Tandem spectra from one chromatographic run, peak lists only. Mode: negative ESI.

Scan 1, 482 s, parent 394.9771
218.947 100
158.926 53
78.962 51
200.937 39
254.991 22
120.968 11
96.971 11
296.855 4
110.022 3
236.978 3

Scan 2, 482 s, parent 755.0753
579.024 100
402.995 35
323.029 26
431.025 12
254.984 7
273.006 6
580.029 6
96.969 4
328.043 4
444.940 4
499.051 4
254.975 3
305.016 3
328.054 3
426.016 3
481.051 3
499.029 3
499.079 3
638.981 3
656.911 3

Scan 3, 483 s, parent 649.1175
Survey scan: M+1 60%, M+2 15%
328.049 100
110.023 72
649.112 44
128.039 15
111.009 10
172.060 7
240.058 4
327.044 4
86.029 3
329.055 3
502.063 3
146.041 2
152.069 2
196.061 2

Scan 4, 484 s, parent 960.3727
942.128 100
942.365 27
826.273 21
515.093 14
942.421 14
194.941 7
402.984 7
524.476 7
565.038 7
579.018 7
669.882 7
713.101 7
844.161 7
924.084 7
943.012 7
943.073 7
943.111 7
943.163 7

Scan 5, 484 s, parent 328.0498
110.026 100
111.009 41
328.049 22
266.052 19
128.036 18
222.056 15
172.058 10
240.053 10
172.043 9
86.024 7
196.059 5
155.004 4
42.999 4
96.970 3
154.052 3
178.048 3
67.019 2
85.031 2
152.069 2
154.033 2
178.070 2
310.043 2

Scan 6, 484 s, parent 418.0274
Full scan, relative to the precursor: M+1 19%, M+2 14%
240.049 100
110.028 76
128.036 59
96.958 39
302.049 20
196.063 9
111.009 8
176.936 8
284.042 8
187.075 6
216.056 6
78.956 5
115.003 5
127.047 5
158.921 5
169.058 5
171.079 5
320.058 5
42.001 3
86.024 3
96.005 3
132.027 3
134.031 3
172.056 3
221.064 3
284.077 3

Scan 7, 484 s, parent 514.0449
328.044 100
328.021 15
78.956 8
96.970 8
172.045 8
240.049 8
339.071 8
408.003 8
495.989 8
100.004 4
175.014 4
272.086 4
272.951 4
284.063 4
294.837 4
373.218 4
378.916 4
394.058 4
408.015 4
426.005 4
426.028 4

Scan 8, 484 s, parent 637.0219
324.035 100
433.099 37
324.020 37
313.014 30
294.003 22
323.021 22
384.984 22
272.081 15
312.005 15
312.020 15
312.030 15
385.969 15
392.985 15
402.992 15
403.991 15
538.904 15
540.043 15
176.930 7
176.941 7
197.054 7
286.020 7
295.004 7
304.057 7
312.957 7
313.029 7
328.031 7
328.056 7
331.018 7

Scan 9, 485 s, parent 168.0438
78.961 100

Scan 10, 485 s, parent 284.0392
78.958 100
96.967 40
152.069 40
62.963 20
110.020 20
110.029 20
134.058 20
178.887 20
224.079 20

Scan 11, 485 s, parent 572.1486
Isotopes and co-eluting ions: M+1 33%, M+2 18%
158.926 100
396.111 91
408.003 47
295.066 40
328.039 39
175.023 25
176.934 25
193.029 25
426.040 25
506.003 25
572.154 25
238.890 19
272.965 19
131.034 13
134.046 13
157.021 13
174.977 13
184.987 13
277.047 13
346.046 13
378.098 13
409.995 13
426.010 13
487.976 13
72.995 6
96.971 6
113.024 6
131.028 6

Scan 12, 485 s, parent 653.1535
573.149 100
572.147 33
396.108 33
653.150 28
397.124 24
348.087 10
175.031 7
346.066 7
328.051 6
78.959 4
272.083 4
304.060 4
314.096 4
347.074 4
401.127 4
574.132 4
636.037 4
96.974 3
111.020 3
134.043 3
288.065 3
295.061 3
296.071 3
306.065 3
329.047 3
338.044 3
379.115 3
380.054 3

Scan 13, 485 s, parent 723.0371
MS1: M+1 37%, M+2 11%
723.030 100
625.050 63
384.993 11
305.018 9
384.976 9
573.143 9
572.147 6
611.035 6
629.040 6
653.142 6
306.077 4
318.845 4
318.873 4
319.029 4
319.039 4
337.045 4
348.082 4
396.103 4
397.096 4
399.002 4
417.007 4
426.016 4
435.119 4
573.170 4
626.051 4
643.059 4
652.087 4
705.022 4

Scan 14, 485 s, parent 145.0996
78.959 100

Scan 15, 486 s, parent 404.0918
158.925 100
78.959 85
111.019 36
112.024 22
273.957 16
272.956 14
385.986 14
306.018 12
96.972 8
128.034 7
324.035 6
176.941 5
160.931 4
175.984 4
159.929 3
291.976 3
146.043 2
80.963 2
155.048 2
193.991 2

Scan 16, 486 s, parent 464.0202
158.930 100
78.960 96
96.972 39
143.042 26
166.976 26
273.967 26
385.978 26
111.018 21
112.021 21
190.017 21
209.006 21
254.003 21
403.995 21
272.958 16
287.996 16
306.018 16
64.952 11
112.045 11
128.034 11
155.043 11
176.932 11
176.940 11
192.992 11
193.991 11
254.023 11
274.968 11
285.985 11
306.038 11

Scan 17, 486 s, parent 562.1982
562.196 100
544.192 44
447.169 44
78.963 15
402.161 15
446.186 15
500.161 15
518.156 15
96.969 10
176.934 10
180.079 10
304.053 10
323.037 10
384.131 10
385.145 10
402.981 10
402.993 10
403.145 10
425.075 10
426.014 10
428.174 10
429.152 10
456.182 10
464.072 10
518.185 10
128.033 5
128.044 5
158.923 5

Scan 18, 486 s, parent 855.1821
855.184 100
775.215 29
447.163 2
544.185 2
562.163 2
599.170 2
776.236 2
776.260 2
128.034 1
384.144 1
429.158 1
438.117 1
498.133 1
562.179 1
776.197 1
852.466 1
852.495 1

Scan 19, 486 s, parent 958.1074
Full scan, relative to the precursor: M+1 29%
958.111 100
855.184 12
629.058 7
860.130 7
629.037 6
775.211 6
775.238 6
855.200 6
562.213 4
855.139 4
855.204 4
940.103 4
955.077 4
323.024 2
402.996 2
634.065 2
856.183 2
860.081 2
940.017 2
940.064 2

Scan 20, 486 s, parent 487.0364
181.963 100
78.959 95
487.040 44
96.970 26
128.036 26
147.980 26
148.990 26
74.028 18
115.004 18
143.051 18
158.923 18
160.009 18
179.952 18
189.982 18
272.084 18
306.067 18
316.034 18
334.050 18
366.016 18
368.035 18
111.021 9
146.049 9
151.979 9
153.974 9
174.979 9
175.016 9
179.049 9
199.077 9

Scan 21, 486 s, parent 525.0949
272.088 100
304.048 60
96.963 40
306.067 40
338.045 40
354.106 40
427.073 40
487.037 40
506.892 40
525.092 40
74.007 20
78.956 20
120.006 20
120.017 20
147.976 20
160.000 20
175.029 20
179.037 20
181.952 20
186.036 20
202.016 20
220.032 20
249.047 20
254.064 20
272.061 20
300.043 20
306.053 20
386.053 20

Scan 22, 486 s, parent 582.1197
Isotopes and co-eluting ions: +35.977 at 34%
176.934 100
306.082 82
272.091 36
352.968 36
582.123 36
158.928 29
243.061 29
254.989 29
277.052 29
304.065 29
323.029 29
402.998 29
78.959 22
96.972 22
225.043 22
288.073 22
338.047 22
385.995 22
403.998 22
405.994 22
533.010 22
128.033 14
143.047 14
160.002 14
254.075 14
259.040 14
309.029 14
400.990 14

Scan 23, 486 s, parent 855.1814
855.188 100
775.219 32
691.002 6
593.036 4
158.926 3
96.972 2
175.023 2
384.988 2
599.184 2
776.213 2
775.164 2
272.954 1
286.996 1
378.101 1
384.971 1
476.060 1
482.798 1
498.145 1
593.050 1
594.035 1
659.970 1
776.248 1
852.474 1

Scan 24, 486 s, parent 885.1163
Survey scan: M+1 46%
885.109 100
408.024 3
426.014 2
855.155 2
407.998 2
798.072 2
408.007 1
538.034 1
538.047 1
750.078 1
775.238 1
775.273 1
867.117 1
882.289 1
153.093 1
328.044 1
409.012 1
451.013 1
476.075 1
498.148 1
505.985 1
538.060 1
690.995 1
787.118 1
787.142 1
798.032 1
805.130 1
855.118 1

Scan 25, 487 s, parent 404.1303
158.928 100
78.958 85
111.022 45
112.022 25
272.958 23
385.986 15
273.962 15
306.023 13
128.037 11
324.033 10
96.974 9
176.932 6
291.971 5
80.963 4
274.967 4
160.931 4
159.932 3
192.996 3
146.046 2
174.982 2

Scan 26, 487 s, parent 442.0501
158.926 100
78.959 79
150.040 55
74.007 45
344.036 42
424.006 25
408.009 21
115.003 16
134.043 16
143.051 16
176.939 12
211.009 12
272.953 12
339.073 12
346.054 12
419.044 12
96.973 8
160.011 8
210.995 8
254.084 8
371.050 8
389.051 8
426.017 8
71.989 4
110.998 4
111.009 4
128.029 4
133.018 4

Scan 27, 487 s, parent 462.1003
462.104 100
78.963 65
444.949 41
150.045 31
408.012 31
128.034 21
158.921 21
272.960 21
314.916 21
71.990 10
96.962 10
129.042 10
134.043 10
185.043 10
199.071 10
210.999 10
238.897 10
259.827 10
332.910 10
332.923 10
344.028 10
364.923 10
364.944 10
426.919 10
442.005 10
444.081 10

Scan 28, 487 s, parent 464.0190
96.970 100
143.049 63
78.960 51
445.943 51
166.979 38
209.010 38
156.028 25
158.923 25
254.003 25
287.994 25
312.954 25
384.971 25
384.990 25
462.095 25
464.021 25
112.037 13
144.049 13
166.967 13
175.012 13
176.930 13
190.009 13
285.966 13
287.970 13
362.059 13
366.974 13
393.052 13

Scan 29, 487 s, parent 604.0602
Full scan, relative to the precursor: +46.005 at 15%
604.053 100
402.992 70
158.925 67
380.024 39
384.976 39
282.040 31
298.026 23
361.995 23
380.002 23
408.018 23
505.975 23
78.961 16
176.943 16
272.953 16
305.014 16
359.974 16
380.041 16
403.997 16
406.960 16
407.998 16
423.995 16
426.019 16
524.074 16
96.976 8
111.021 8
128.040 8
260.961 8
272.965 8

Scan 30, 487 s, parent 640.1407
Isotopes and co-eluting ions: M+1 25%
640.144 100
380.024 8
385.004 8
402.995 8
553.101 8
604.050 8
158.925 4
252.105 4
261.127 4
335.077 4
438.820 4
505.997 4
541.880 4
542.874 4
604.160 4

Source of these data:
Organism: Homo sapiens
Mass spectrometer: ABI Sciex 6600 TripleTOF
Study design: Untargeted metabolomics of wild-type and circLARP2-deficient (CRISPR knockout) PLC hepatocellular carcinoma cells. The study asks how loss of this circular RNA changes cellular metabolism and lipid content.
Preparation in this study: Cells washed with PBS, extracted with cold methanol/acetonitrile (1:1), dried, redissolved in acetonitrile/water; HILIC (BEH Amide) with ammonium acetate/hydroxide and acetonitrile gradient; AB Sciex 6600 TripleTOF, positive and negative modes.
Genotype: wild type
Material: Cultured cells
Strain: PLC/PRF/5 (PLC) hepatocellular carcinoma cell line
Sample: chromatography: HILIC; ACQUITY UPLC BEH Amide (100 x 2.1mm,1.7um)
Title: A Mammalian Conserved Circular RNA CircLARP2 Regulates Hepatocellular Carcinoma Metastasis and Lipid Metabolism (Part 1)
